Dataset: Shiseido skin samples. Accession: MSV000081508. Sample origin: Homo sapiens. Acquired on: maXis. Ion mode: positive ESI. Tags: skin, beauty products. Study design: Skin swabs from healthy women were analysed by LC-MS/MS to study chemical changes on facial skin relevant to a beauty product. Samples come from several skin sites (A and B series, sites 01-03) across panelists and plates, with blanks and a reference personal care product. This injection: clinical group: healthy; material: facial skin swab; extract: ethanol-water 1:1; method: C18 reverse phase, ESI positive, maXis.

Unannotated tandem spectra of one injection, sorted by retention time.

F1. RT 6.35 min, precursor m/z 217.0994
192.966|1.00

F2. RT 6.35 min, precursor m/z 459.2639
218.102|0.16
233.076|0.13
275.126|0.65
276.130|0.16
277.145|0.16
296.025|0.17
317.139|0.71
318.132|0.14
335.148|1.00
336.155|0.17
336.177|0.14
361.872|0.14
368.304|0.17
374.208|0.14
391.214|0.49
396.479|0.16
397.113|0.16
443.329|0.13

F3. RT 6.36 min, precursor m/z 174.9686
96.007|0.04
137.966|0.13
174.971|1.00

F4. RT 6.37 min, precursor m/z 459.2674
177.018|0.18
219.069|0.12
233.076|0.17
275.129|0.76
276.129|0.15
309.273|0.23
317.137|1.00
318.142|0.20
331.376|0.12
335.147|0.88
336.146|0.28
362.878|0.12
371.179|0.14
384.330|0.12
391.209|0.52
392.211|0.15
449.158|0.14
459.265|0.15

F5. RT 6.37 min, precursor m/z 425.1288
90.988|0.03
157.042|0.04
279.049|0.02
308.909|0.05
309.270|0.03
316.906|0.03
329.886|0.03
331.890|0.04
338.885|0.03
359.870|0.03
360.378|0.03
370.884|0.03
372.845|0.07
378.918|0.03
383.210|0.04
401.161|0.02
404.709|0.04
425.133|1.00

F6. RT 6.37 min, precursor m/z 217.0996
195.107|0.11
217.103|1.00

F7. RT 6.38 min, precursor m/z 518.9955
95.006|0.17
133.087|0.23
177.113|0.17
245.938|0.24
253.858|0.16
293.068|0.15
342.892|0.17
380.788|0.15
410.473|0.25
419.753|0.15
444.844|0.18
457.841|0.17
472.190|0.15
490.801|0.20
491.821|0.24
502.086|0.29
507.503|1.00
517.359|0.16

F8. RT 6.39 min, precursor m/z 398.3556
94.066|0.07
159.103|0.13
175.109|0.10
175.937|0.12
201.071|0.09
231.059|0.04
245.059|0.09
271.926|0.14
276.322|0.11
297.176|0.10
299.082|0.09
309.275|1.00
310.282|0.19
310.878|0.07
313.219|0.05
351.364|0.10
360.177|0.11

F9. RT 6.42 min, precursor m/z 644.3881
133.088|0.64
227.194|0.33
335.194|0.38
377.218|0.34
381.862|0.46
395.226|0.41
421.239|0.34
438.850|0.43
450.991|0.33
491.861|0.36
525.281|0.34
542.268|0.33
558.926|0.37
561.383|0.36
613.334|0.49
630.593|0.36
641.925|1.00
641.968|0.38

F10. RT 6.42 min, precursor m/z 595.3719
89.059|0.07
177.104|0.05
244.025|0.05
278.003|0.07
345.185|0.06
388.888|0.05
393.268|0.08
434.765|0.06
480.957|0.05
496.861|0.06
509.263|0.06
517.384|0.05
548.764|0.07
582.622|0.05
591.372|0.05
592.354|0.06
592.704|0.05
595.380|1.00

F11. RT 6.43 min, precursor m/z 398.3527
121.064|0.11
147.070|0.10
223.927|0.08
246.876|0.14
263.905|0.02
292.901|0.16
309.276|0.43
310.274|0.10
311.289|0.08
315.126|0.04
315.841|0.04
344.862|0.13
349.115|0.12
353.209|0.10
359.220|0.12
386.883|0.08
398.358|1.00

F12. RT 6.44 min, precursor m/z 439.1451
168.096|0.08
236.863|0.12
272.920|0.11
277.008|0.08
283.257|0.04
315.842|0.08
320.893|0.06
325.099|0.06
341.890|0.09
356.358|0.11
366.077|0.04
372.877|0.06
390.354|0.06
403.027|0.06
421.459|0.05
437.216|0.04
437.281|0.14
439.148|1.00
